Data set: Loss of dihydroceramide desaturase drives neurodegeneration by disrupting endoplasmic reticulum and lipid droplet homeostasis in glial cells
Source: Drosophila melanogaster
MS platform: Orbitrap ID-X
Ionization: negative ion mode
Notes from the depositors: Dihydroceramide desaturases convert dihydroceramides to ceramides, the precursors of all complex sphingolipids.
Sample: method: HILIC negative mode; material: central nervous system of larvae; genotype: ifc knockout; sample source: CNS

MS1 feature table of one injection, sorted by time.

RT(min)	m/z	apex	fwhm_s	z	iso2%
9.69	101.036	2.0e3	25	-	-
9.69	155.036	1.9e3	44	-	-
9.69	133.052	1.8e3	67	-	-
9.72	118.041	3.0e3	10	-	-
9.72	155.046	2.9e3	15	-	-
9.72	132.057	2.5e3	8	-	-
9.72	148.061	1.8e3	21	-	-
9.75	116.072	1.1e4	352	-	-
9.75	548.868	8.0e3	40	-	-
9.75	94.013	4.4e3	50	-	-
9.75	144.057	2.8e3	13	-	-
9.75	144.020	2.7e3	19	-	-
9.75	99.926	2.6e3	10	-	-
9.78	173.495	4.6e3	35	-	-
9.78	101.061	1.8e3	27	-	-
9.82	98.025	2.4e4	77	-	-
9.82	91.021	5.5e3	33	-	-
9.82	118.041	2.6e3	8	-	-
9.85	124.040	3.5e3	8	-	-
9.85	100.040	3.1e3	21	-	-
9.85	94.030	2.2e3	12	-	-
9.85	155.046	2.0e3	8	-	-
9.88	91.030	2.2e4	31	-	-
9.88	78.959	8.9e3	12	-	-
9.88	125.036	3.8e3	15	-	-
9.88	164.072	3.5e3	33	-	-
9.88	129.019	3.2e3	29	-	-
9.88	171.103	2.7e3	27	-	-
9.88	134.061	2.0e3	23	-	-
9.88	158.082	1.9e3	21	-	-
9.88	127.015	1.8e3	13	-	-
9.88	72.993	1.8e3	48	-	-
9.91	74.025	2.3e4	19	-	-
9.91	132.020	6.3e3	130	-	-
9.91	157.123	4.3e3	17	-	-
9.91	200.953	2.9e3	46	-	-
9.91	154.942	2.7e3	71	-	-
9.91	151.051	2.0e3	21	-	-
9.91	146.036	2.0e3	23	-	-
9.91	153.030	1.9e3	40	-	-
9.91	144.066	1.8e3	10	-	-
9.94	176.961	3.9e3	13	-	-
9.94	127.051	3.1e3	17	-	-
9.94	87.045	2.8e3	13	-	-
9.94	115.040	2.8e3	36	-	-
9.94	160.025	2.5e3	21	-	-
9.94	122.036	2.2e3	31	-	-
9.98	135.045	7.4e3	13	-	-
9.98	125.900	4.6e3	10	-	-
9.98	137.036	3.7e3	33	-	-
9.98	148.052	3.7e3	19	-	-
9.98	108.020	3.2e3	15	-	-
9.98	139.051	2.9e3	21	-	-
9.98	170.997	2.7e3	19	-	-
9.98	184.986	2.3e3	27	-	-
10.01	196.976	3.5e3	10	-	-
10.01	103.015	3.1e3	29	-	-
10.01	100.040	2.5e3	10	-	-
10.01	132.057	2.2e3	17	-	-
10.01	81.046	2.2e3	35	-	-
10.01	106.965	1.9e3	21	-	-
10.04	194.906	5.9e3	23	-	-
10.04	110.025	3.3e3	17	-	-
10.04	157.949	3.2e3	19	-	-
10.04	155.046	2.7e3	12	-	-
10.04	87.003	2.2e3	42	-	-
10.07	107.025	4.7e3	15	-	-
10.07	157.123	4.2e3	8	-	-
10.07	111.056	4.0e3	19	-	-
10.07	124.040	3.8e3	29	-	-
10.07	136.040	3.7e3	33	-	-
10.07	74.994	3.3e3	38	-	-
10.07	144.057	2.6e3	12	-	-
10.07	129.039	1.9e3	25	-	-
10.10	138.031	4.5e3	38	-	-
10.10	107.934	4.2e3	19	-	-
10.10	125.036	4.2e3	37	-	-
10.10	106.041	4.1e3	27	-	-
10.10	123.056	3.0e3	88	-	-
10.10	115.051	2.5e3	50	-	-
10.14	113.036	1.9e4	71	-	-
10.14	86.975	1.4e4	404	-	-
10.14	78.959	9.1e3	23	-	-
10.14	327.840	6.8e3	36	-	-
10.14	125.899	5.4e3	25	-	-
10.14	133.041	4.3e3	35	-	-
10.14	159.031	4.0e3	21	-	-
10.14	117.019	3.7e3	10	-	-
10.14	138.935	3.2e3	25	-	-
10.14	86.974	3.2e3	380	-	-
10.14	141.030	3.1e3	21	-	-
10.14	100.040	3.1e3	10	-	-
10.14	171.103	3.0e3	44	-	-
10.14	87.045	2.9e3	11	-	-
10.14	194.869	2.6e3	73	-	-
10.14	150.056	2.2e3	15	-	-
10.14	127.897	2.1e3	56	-	-
10.14	156.041	2.0e3	17	-	-
10.17	130.087	2.3e4	84	-	-
10.17	191.020	8.5e3	27	-	-
10.17	111.020	5.2e3	21	-	-
10.17	144.975	5.0e3	19	-	-
10.17	164.071	3.3e3	13	-	-
10.17	215.937	3.0e3	163	-	-
10.17	394.872	3.0e3	108	-	-
10.17	154.942	2.8e3	19	-	-
10.17	142.041	2.5e3	10	-	-
10.17	107.050	2.3e3	11	-	-
10.17	350.913	2.2e3	25	-	-
10.17	196.867	2.2e3	102	-	-
10.17	110.036	2.0e3	17	-	-
10.17	146.036	2.0e3	8	-	-
10.17	144.066	1.9e3	25	-	-
10.17	416.867	1.8e3	46	-	-
10.17	158.082	1.8e3	31	-	-
10.20	166.054	1.7e4	113	-	-
10.20	111.056	3.5e3	11	-	-
10.20	162.031	3.1e3	31	-	-
10.20	200.953	2.7e3	17	-	-
10.20	122.025	2.5e3	23	-	-
10.20	162.067	2.1e3	42	-	-
10.20	160.015	2.0e3	83	-	-
10.23	125.900	5.6e3	46	-	-
10.23	155.046	3.7e3	15	-	-
10.23	108.020	3.5e3	29	-	-
10.23	175.960	3.5e3	11	-	-
10.23	148.051	3.4e3	10	-	-
10.23	98.967	3.0e3	40	-	-
10.23	154.026	2.9e3	23	-	-
10.23	336.845	2.8e3	35	-	-
10.23	116.934	2.7e3	11	-	-
10.23	170.997	2.2e3	8	-	-
10.23	135.020	2.0e3	21	-	-
10.23	572.813	1.9e3	158	-	-
10.26	157.052	9.8e3	21	-	-
10.26	96.009	4.6e3	50	-	-
10.26	107.934	4.6e3	92	-	-
10.26	196.936	4.5e3	35	-	-
10.26	159.031	3.8e3	11	-	-
10.26	74.994	3.8e3	10	-	-
10.26	118.041	3.5e3	31	-	-
10.26	94.030	2.4e3	11	-	-
10.26	592.831	1.8e3	77	-	-
10.26	170.036	1.8e3	13	-	-
10.29	93.019	4.7e3	46	-	-
10.29	129.019	3.3e3	23	-	-
10.29	135.945	2.8e3	10	-	-
10.29	122.025	2.5e3	27	-	-
10.33	133.041	3.7e3	23	-	-
10.33	110.025	3.4e3	13	-	-
10.33	112.004	3.0e3	23	-	-
10.33	127.051	3.0e3	19	-	-
10.33	86.025	2.8e3	15	-	-
10.33	214.833	2.2e3	90	-	-
10.33	73.029	2.0e3	21	-	-
10.33	156.041	1.8e3	17	-	-
10.36	130.051	4.3e3	21	-	-
10.36	162.982	3.2e3	65	-	-
10.36	187.097	2.2e3	19	-	-
10.36	236.919	2.1e3	46	-	-
10.39	114.936	6.8e3	33	-	-
10.39	107.025	5.0e3	10	-	-
10.39	157.123	4.2e3	12	-	-
10.39	158.036	3.1e3	40	-	-
10.39	746.817	2.0e3	21	-	-
10.39	144.030	2.0e3	13	-	-
10.39	151.051	1.9e3	21	-	-
10.39	122.036	1.9e3	19	-	-
10.42	112.052	7.0e3	150	-	-
10.42	176.961	4.1e3	19	-	-
10.42	175.960	3.3e3	10	-	-
10.42	160.025	3.0e3	44	-	-
10.42	94.992	2.7e3	23	-	-
10.42	107.050	2.4e3	12	-	-
10.42	100.004	1.9e3	23	-	-
10.46	114.020	8.1e3	92	-	-
10.46	74.994	4.0e3	23	-	-
10.46	94.030	2.9e3	25	-	-
10.46	87.045	2.6e3	23	-	-
10.46	115.040	2.6e3	19	-	-
10.46	156.056	2.1e3	13	-	-
10.46	171.139	2.0e3	173	-	-
10.49	118.942	5.7e3	8	-	-
10.49	157.123	4.8e3	13	-	-
10.49	76.970	3.9e3	21	-	-
10.49	137.940	3.1e3	13	-	-
10.49	105.046	2.9e3	44	-	-
10.49	112.040	2.8e3	13	-	-
10.49	155.046	2.7e3	17	-	-
10.49	103.015	2.7e3	19	-	-
10.49	98.967	2.5e3	17	-	-
10.49	132.056	2.5e3	10	-	-
10.49	170.997	2.2e3	21	-	-
10.49	184.986	2.1e3	17	-	-
10.52	98.025	2.3e4	27	-	-
10.52	171.068	4.2e3	81	-	-
10.52	570.849	3.9e3	90	-	-
10.52	118.041	3.6e3	13	-	-
10.52	111.056	2.9e3	17	-	-
10.52	116.934	2.7e3	21	-	-
10.52	139.051	2.5e3	15	-	-
10.52	158.925	2.2e3	15	-	-
10.52	168.020	2.1e3	154	-	-
10.52	113.024	1.9e3	13	-	-
10.55	68.014	1.5e4	52	-	-
10.55	173.494	4.7e3	56	-	-
10.55	86.025	2.9e3	19	-	-
10.55	138.935	2.5e3	13	-	-
10.55	153.030	2.0e3	12	-	-
10.55	129.038	2.0e3	19	-	-
10.55	127.015	1.9e3	17	-	-
10.55	143.071	1.9e3	50	-	-
10.58	74.025	2.3e4	13	-	-
10.58	157.052	1.1e4	19	-	-
10.58	121.029	7.1e3	236	-	-
10.58	135.945	6.7e3	29	-	-
10.58	97.040	6.3e3	46	-	-
10.58	144.975	6.1e3	37	-	-
10.58	95.980	5.5e3	100	-	-
10.58	159.031	5.0e3	15	-	-
10.58	164.072	3.8e3	27	-	-
10.58	144.020	3.2e3	33	-	-
10.58	108.020	3.0e3	19	-	-
10.58	158.950	2.5e3	10	-	-
10.58	217.021	2.2e3	19	-	-
10.58	156.057	1.9e3	21	-	-
10.58	158.047	1.8e3	21	-	-
10.58	155.036	1.8e3	48	-	-
10.58	101.061	1.8e3	27	-	-
10.62	372.903	1.5e4	104	-	-
10.62	116.035	1.4e4	106	-	-
10.62	526.886	9.0e3	98	-	-
10.62	548.868	8.0e3	63	-	-
10.62	372.890	5.5e3	96	-	-
10.62	283.259	4.3e3	60	-	-
10.62	148.051	3.4e3	31	-	-
10.62	142.041	3.3e3	29	-	-
10.62	157.949	3.0e3	54	-	-
10.62	82.029	3.0e3	238	-	-
10.62	154.026	2.9e3	44	-	-
10.62	162.982	2.6e3	37	-	-
10.62	200.953	2.6e3	50	-	-
10.62	93.035	2.6e3	13	-	-
10.62	143.108	2.4e3	50	-	-
10.62	214.933	2.3e3	156	-	-
10.62	115.051	2.2e3	12	-	-
10.62	150.056	2.2e3	19	-	-
10.62	122.036	2.1e3	13	-	-
10.62	110.036	2.0e3	35	-	-
10.62	724.833	2.0e3	46	-	-
10.62	151.051	2.0e3	31	-	-
10.62	187.097	1.9e3	17	-	-
10.62	143.036	1.9e3	31	-	-
10.65	111.020	5.9e3	101	-	-
10.65	138.031	4.6e3	21	-	-
10.65	124.040	3.6e3	17	-	-
10.65	145.098	3.2e3	8	-	-
10.65	129.019	3.2e3	13	-	-
10.65	127.051	3.1e3	12	-	-
10.65	107.050	2.5e3	17	-	-
10.65	99.926	2.1e3	46	-	-
10.65	135.056	2.0e3	31	-	-
10.65	416.867	1.8e3	29	-	-
10.65	156.041	1.8e3	19	-	-
10.68	214.937	2.3e4	173	-	-
10.68	130.041	5.6e3	127	-	-
10.68	75.009	5.0e3	265	-	-
10.68	109.041	4.7e3	63	-	-
10.68	106.041	3.7e3	10	-	-
10.68	118.041	3.7e3	23	-	-
10.68	147.030	3.4e3	62	-	-
10.68	158.036	3.2e3	15	-	-
10.68	81.046	2.3e3	27	-	-
10.71	181.052	3.8e3	23	-	-
10.71	137.035	3.7e3	31	-	-
10.71	141.030	3.6e3	13	-	-
10.71	94.992	2.0e3	21	-	-
10.71	148.061	1.8e3	44	-	-
10.74	76.970	3.4e3	17	-	-
10.74	120.057	3.4e3	56	-	-
10.74	122.025	2.3e3	13	-	-
10.74	101.061	1.9e3	60	-	-
10.78	98.025	2.3e4	8	-	-
10.78	113.036	1.9e4	89	-	-
10.78	112.004	3.5e3	29	-	-
10.78	129.056	3.4e3	37	-	-
10.78	144.020	3.4e3	8	-	-
10.78	158.950	2.7e3	25	-	-
10.78	115.051	2.7e3	23	-	-
10.78	136.040	2.6e3	12	-	-
10.78	171.102	2.6e3	15	-	-
10.78	127.015	2.4e3	15	-	-
10.78	146.036	2.1e3	52	-	-
10.78	127.040	1.9e3	77	-	-
10.78	158.082	1.8e3	40	-	-
10.78	158.047	1.8e3	48	-	-
10.81	135.045	8.6e3	50	-	-
10.81	102.056	5.0e3	94	-	-
10.81	93.019	4.9e3	29	-	-
10.81	164.072	3.5e3	13	-	-
10.81	94.993	2.5e3	13	-	-
10.81	73.029	2.2e3	19	-	-
10.81	388.868	2.1e3	113	-	-
10.81	169.098	2.0e3	96	-	-
10.81	94.001	1.9e3	15	-	-
10.81	117.046	1.9e3	25	-	-
10.81	162.067	1.8e3	13	-	-
10.84	123.056	2.6e3	29	-	-
10.87	74.994	4.0e3	29	-	-
10.90	78.959	6.1e3	12	-	-
10.90	116.025	4.4e3	23	-	-
10.90	94.013	4.3e3	38	-	-
10.90	156.078	4.3e3	8	-	-
10.90	129.056	3.7e3	13	-	-
10.90	138.935	2.8e3	21	-	-
10.90	127.897	2.6e3	13	-	-
10.90	93.035	2.4e3	17	-	-
10.90	134.036	1.9e3	13	-	-
10.94	91.030	2.0e4	12	-	-
10.94	89.024	1.8e4	38	-	-
10.94	157.052	1.1e4	17	-	-
10.94	255.229	8.5e3	13	-	-
10.94	114.936	6.2e3	35	-	-
10.94	112.984	5.6e3	19	-	-
10.94	178.060	5.6e3	12	-	-
10.94	138.031	4.8e3	15	-	-
10.94	195.086	4.3e3	10	-	-
10.94	106.041	3.9e3	21	-	-
10.94	125.036	3.6e3	17	-	-
10.94	112.040	3.4e3	15	-	-
10.94	155.046	3.3e3	25	-	-
10.94	116.934	2.9e3	40	-	-
10.94	141.030	2.9e3	17	-	-
10.94	98.967	2.5e3	19	-	-
10.94	700.998	2.1e3	15	-	-
10.94	81.046	2.1e3	21	-	-
10.94	523.181	2.0e3	12	-	-
10.94	721.126	1.9e3	8	-	-
10.94	132.030	1.9e3	81	-	-
10.94	164.046	1.8e3	77	-	-
10.97	525.033	7.0e3	15	-	-
10.97	371.050	5.5e3	17	-	-
10.97	136.052	4.6e3	193	-	-
10.97	135.945	4.2e3	25	-	-
10.97	547.015	3.9e3	19	-	-
10.97	129.019	3.4e3	21	-	-
10.97	100.040	2.7e3	12	-	-
10.97	139.051	2.6e3	31	-	-
10.97	393.032	2.3e3	13	-	-
10.97	545.163	2.1e3	8	-	-
10.97	174.101	2.0e3	10	-	-
11.00	108.020	3.1e3	13	-	-
11.00	142.041	2.9e3	19	-	-
11.00	151.051	1.9e3	81	-	-
11.03	131.081	1.2e4	12	-	-
11.03	178.060	4.4e3	10	-	-
11.03	137.035	3.9e3	21	-	-
11.03	87.045	3.8e3	31	-	-
11.03	195.086	3.1e3	8	-	-
11.03	722.980	2.3e3	15	-	-
11.03	187.097	2.0e3	40	-	-
11.06	90.010	1.6e4	42	-	-
11.06	89.024	1.5e4	8	-	-
11.06	157.052	1.1e4	10	-	-
11.06	216.925	8.5e3	115	-	-
11.06	97.040	6.3e3	39	-	-
11.06	159.031	5.5e3	14	-	-
11.06	138.031	4.5e3	16	-	-
11.06	130.051	4.2e3	48	-	-
11.06	148.052	3.7e3	39	-	-
11.06	158.036	3.6e3	75	-	-
11.06	155.046	3.2e3	17	-	-
11.06	132.057	2.7e3	52	-	-
11.06	157.087	2.4e3	75	-	-
11.06	127.897	2.3e3	27	-	-
11.06	143.036	2.2e3	19	-	-
11.06	196.867	2.2e3	15	-	-
11.06	212.835	2.1e3	73	-	-
11.10	144.057	3.9e3	62	-	-
11.10	112.040	2.8e3	14	-	-
11.10	160.025	2.6e3	19	-	-
11.10	194.868	2.2e3	33	-	-
11.13	94.030	2.8e3	31	-	-
11.13	98.967	2.6e3	10	-	-
11.13	317.860	2.5e3	42	-	-
11.13	135.056	2.3e3	15	-	-
11.13	173.047	2.2e3	35	-	-
11.13	161.047	2.0e3	42	-	-
11.16	255.229	9.7e3	19	1	-
11.16	78.959	6.1e3	12	-	-
11.16	125.900	5.3e3	39	-	-
11.16	164.072	3.6e3	10	-	-
11.16	181.052	3.5e3	50	-	-
11.16	162.031	3.4e3	79	-	-
11.16	153.030	2.1e3	33	-	-
11.16	166.957	2.1e3	19	-	-
11.16	184.051	1.9e3	58	-	-
11.16	143.071	1.8e3	31	-	-
11.16	350.913	1.8e3	27	-	-
11.19	68.014	1.3e4	31	-	-
